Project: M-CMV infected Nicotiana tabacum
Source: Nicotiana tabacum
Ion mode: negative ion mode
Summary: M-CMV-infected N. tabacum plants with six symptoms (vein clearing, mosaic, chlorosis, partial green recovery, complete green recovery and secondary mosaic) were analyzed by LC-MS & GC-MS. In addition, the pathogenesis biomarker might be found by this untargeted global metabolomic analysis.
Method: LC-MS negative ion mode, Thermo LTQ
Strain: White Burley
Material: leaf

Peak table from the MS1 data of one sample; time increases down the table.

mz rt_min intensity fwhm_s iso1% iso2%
444.1 1.53 6.2e2 4 - -
330.1 1.53 5.7e2 8 - -
367.2 1.54 1.9e3 2 22 -
501.2 1.54 1.4e3 2 24 -
206.2 1.54 1.3e3 2 - -
258.2 1.54 6.1e2 12 - -
359.2 1.55 1.7e3 2 27 -
343.2 1.55 1.0e3 3 - -
370.9 1.56 1.9e3 2 - -
727.3 1.56 1.7e3 3 46 -
302.2 1.56 8.8e2 2 - -
419.2 1.57 3.9e3 1 26 -
430.9 1.57 1.9e3 2 26 -
250.9 1.59 3.1e3 4 - -
971.5 1.59 1.4e3 2 38 -
358.1 1.59 1.1e3 2 - -
375.0 1.59 9.1e2 2 37 -
328.0 1.59 8.1e2 2 - -
513.3 1.59 5.7e2 6 52 -
355.2 1.59 1.7e3 2 32 -
454.1 1.59 1.7e3 2 31 -
332.1 1.59 7.3e2 5 - -
170.1 1.60 2.4e3 2 - -
269.2 1.60 1.6e3 5 - -
437.1 1.60 1.0e3 2 37 -
160.2 1.60 7.8e2 3 - -
268.1 1.60 7.0e2 2 - -
222.1 1.61 2.0e3 6 - -
377.1 1.61 1.8e3 2 - -
175.1 1.61 1.8e3 3 - -
372.2 1.61 1.0e3 4 - -
363.1 1.61 6.8e2 4 - -
373.0 1.62 4.7e3 2 20 -
421.2 1.62 2.4e3 2 30 -
329.0 1.62 1.2e3 9 - -
335.1 1.62 9.5e2 2 - -
290.2 1.62 6.2e2 1 - -
380.2 1.63 2.6e3 2 19 -
331.1 1.64 2.3e3 2 - -
263.1 1.64 1.3e3 3 - -
229.1 1.64 1.2e3 4 - -
86.3 1.64 1.0e3 8 - -
666.3 1.64 8.8e2 3 52 -
110.1 1.64 7.9e2 6 - -
370.2 1.66 2.5e3 3 22 -
357.1 1.66 2.1e3 2 - -
325.2 1.66 1.1e3 5 - -
356.0 1.66 9.7e2 2 - -
291.1 1.66 5.7e2 6 - -
352.9 1.67 4.3e3 2 - -
206.3 1.67 1.7e3 3 - -
352.2 1.67 1.6e3 4 - -
154.1 1.68 3.9e3 2 - -
267.1 1.68 2.5e3 2 - -
205.1 1.68 1.8e3 2 - -
228.1 1.68 1.6e3 2 - -
266.1 1.68 1.3e3 2 - -
430.2 1.69 2.4e3 2 21 17
377.1 1.69 8.8e2 4 - -
300.2 1.69 7.5e2 3 - -
317.2 1.69 6.0e2 8 - -
301.0 1.69 2.0e3 2 - -
369.1 1.69 2.0e3 2 - -
257.2 1.69 9.1e2 3 - -
433.2 1.70 1.0e3 2 - -
244.2 1.70 1.0e3 4 - -
361.2 1.70 9.7e2 2 - -
384.1 1.70 8.3e2 2 - -
304.1 1.70 6.7e2 4 - -
305.1 1.70 6.5e2 4 - -
434.2 1.70 6.5e2 1 - -
238.1 1.70 5.7e2 9 - -
367.1 1.71 3.1e3 2 22 -
250.3 1.71 1.5e3 12 - -
529.3 1.71 1.4e3 3 26 -
393.1 1.71 1.4e3 3 - -
314.0 1.71 9.6e2 2 - -
252.1 1.71 8.4e2 3 - -
366.1 1.71 6.5e2 2 - -
299.2 1.71 6.5e2 3 - -
272.1 1.71 6.4e2 6 - -
201.1 1.72 3.4e3 3 - -
328.1 1.72 2.8e3 2 - -
307.1 1.72 1.3e3 3 23 -
354.2 1.72 8.8e2 3 - -
192.8 1.73 4.2e3 78 - -
351.0 1.73 2.8e3 5 - -
666.3 1.73 1.1e3 5 31 -
488.1 1.73 5.7e2 3 - -
358.2 1.74 2.2e3 2 30 -
246.0 1.74 7.1e2 3 - -
301.0 1.74 4.9e3 2 11 -
230.9 1.74 2.9e3 2 - -
217.1 1.74 1.9e3 3 - -
429.1 1.74 7.6e2 3 - -
372.2 1.75 1.6e3 2 - -
106.3 1.75 6.0e2 5 - -
385.1 1.76 2.7e3 2 29 -
403.1 1.76 7.7e2 3 - -
339.2 1.77 2.5e3 2 - -
192.2 1.77 1.2e3 12 - -
447.3 1.77 1.1e3 3 35 -
236.1 1.77 1.1e3 3 - -
379.2 1.77 7.1e2 4 - -
443.0 1.77 6.6e2 3 - -
335.1 1.79 9.5e2 3 - -
247.0 1.79 5.6e2 7 - -
398.1 1.79 1.9e3 3 21 -
346.1 1.79 1.7e3 2 - -
262.4 1.79 1.5e3 2 - -
326.1 1.79 8.6e2 4 - -
314.1 1.80 1.7e3 2 - -
361.2 1.80 1.0e3 2 - -
350.9 1.80 9.9e2 3 - -
362.7 1.80 6.7e2 3 - -
298.2 1.80 6.4e2 3 - -
317.1 1.81 3.0e3 2 - -
504.1 1.81 1.7e3 1 41 -
385.1 1.81 1.5e3 2 - -
313.2 1.81 7.2e2 2 - -
291.1 1.81 6.5e2 2 - -
572.3 1.82 7.0e2 1 33 -
451.9 1.84 1.5e3 5 - -
222.1 1.84 1.3e3 7 - -
429.1 1.84 1.2e3 3 - -
287.0 1.84 1.1e3 4 - -
196.0 1.85 1.9e3 3 - -
381.2 1.85 1.7e3 3 - -
421.0 1.85 1.1e3 3 - -
292.2 1.85 6.1e2 8 - -
371.0 1.86 6.7e2 5 - -
155.1 1.87 4.2e3 3 - -
393.0 1.87 7.7e2 3 - -
377.1 1.87 7.3e2 3 - -
254.3 1.88 4.8e3 3 - -
405.2 1.88 1.2e3 3 38 -
329.0 1.88 1.1e3 4 - -
285.0 1.88 1.1e3 3 30 -
361.1 1.88 9.3e2 2 - -
345.0 1.89 3.8e3 3 - -
403.2 1.89 1.5e3 3 - -
504.4 1.89 7.2e2 3 - -
433.2 1.90 2.4e3 3 32 -
346.1 1.90 2.0e3 2 - -
279.1 1.91 3.2e3 2 - -
315.1 1.91 2.6e3 2 - -
452.3 1.91 1.9e3 1 - -
230.1 1.91 1.7e3 3 - -
373.1 1.91 1.6e3 2 - -
317.2 1.91 1.4e3 4 - -
341.4 1.91 1.1e3 2 - -
451.2 1.91 1.0e3 1 - -
304.0 1.91 9.5e2 2 - -
347.1 1.91 8.7e2 3 - -
303.0 1.91 7.3e2 4 - -
407.2 1.91 7.1e2 4 - -
450.4 1.91 5.7e2 3 - -
409.1 1.91 5.7e2 2 - -
358.2 1.92 4.9e3 2 - -
231.1 1.92 2.3e3 2 - -
242.1 1.92 2.3e3 4 - -
218.0 1.92 2.1e3 2 - -
359.1 1.92 2.0e3 2 - -
307.2 1.92 1.8e3 2 - -
215.1 1.92 1.7e3 3 - -
217.0 1.92 1.5e3 3 - -
289.0 1.92 1.3e3 2 - -
244.1 1.92 1.1e3 3 - -
240.1 1.92 1.0e3 2 - -
385.2 1.92 1.0e3 2 - -
383.2 1.92 1.0e3 2 - -
289.9 1.92 9.6e2 2 - -
352.2 1.92 9.6e2 2 - -
555.6 1.92 8.6e2 3 - -
384.3 1.92 8.5e2 2 - -
416.3 1.92 7.6e2 2 39 -
443.1 1.92 7.6e2 2 - -
554.5 1.92 7.5e2 2 - -
552.3 1.92 7.3e2 2 - -
556.7 1.92 7.3e2 3 - -
308.3 1.92 6.5e2 2 - -
553.3 1.92 6.3e2 3 - -
347.9 1.92 6.2e2 3 - -
216.0 1.92 6.1e2 4 - -
357.2 1.92 6.0e2 4 - -
274.2 1.92 5.7e2 4 - -
333.2 1.94 9.4e2 3 - -
206.8 1.94 2.5e3 26 - -
270.1 1.94 2.5e3 2 - -
222.1 1.94 2.1e3 4 - -
236.2 1.94 1.3e3 3 - -
260.1 1.94 1.2e3 3 - -
399.2 1.94 8.5e2 6 - -
248.1 1.94 7.9e2 5 - -
271.2 1.94 7.8e2 2 - -
369.1 1.94 7.4e2 3 - -
295.2 1.94 7.3e2 8 - -
208.0 1.95 2.2e3 2 - -
403.1 1.95 1.7e3 2 31 -
258.3 1.95 1.5e3 3 - -
